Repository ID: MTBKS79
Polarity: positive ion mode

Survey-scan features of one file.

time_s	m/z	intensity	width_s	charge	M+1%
2575	551.853	2.4e4	61	-	-
2575	189.018	1.7e4	55	-	-
2575	376.021	1.6e4	21	-	-
2575	641.381	1.0e4	15	-	-
2575	541.614	9.2e3	19	-	-
2577	382.029	2.9e4	74	-	-
2577	726.524	1.2e4	17	-	-
2577	1165.657	1.1e4	11	-	-
2577	540.594	1.0e4	59	3	78
2579	377.046	1.6e4	31	-	-
2579	609.238	1.3e4	93	-	-
2579	559.364	1.2e4	50	2	60
2579	610.271	1.2e4	31	-	-
2579	1293.758	9.5e3	15	-	-
2579	575.503	9.2e3	15	-	-
2580	188.019	3.0e4	29	-	-
2580	1219.780	1.4e4	46	-	-
2580	612.289	9.8e3	15	-	-
2582	726.479	1.0e4	25	-	-
2582	711.526	8.6e3	57	-	-
2584	188.018	2.4e4	61	-	-
2584	1146.755	1.2e4	11	-	-
2584	707.449	9.9e3	10	-	-
2584	724.463	8.9e3	17	-	-
2586	714.507	1.3e4	27	-	-
2586	1125.612	9.3e3	31	-	-
2588	266.232	3.2e4	30	-	-
2588	308.000	2.7e4	27	-	-
2588	463.130	2.3e4	214	-	-
2588	622.274	1.5e4	42	-	-
2588	827.563	1.3e4	13	-	-
2590	1103.704	4.4e4	926	-	-
2590	249.206	1.6e4	59	-	-
2590	725.475	9.4e3	17	-	-
2592	188.020	2.8e4	9	-	-
2592	117.589	1.3e4	42	-	-
2592	728.511	1.2e4	17	-	-
2594	721.444	1.9e4	19	-	-
2594	1101.615	1.4e4	25	1	74
2594	1316.743	1.3e4	72	-	-
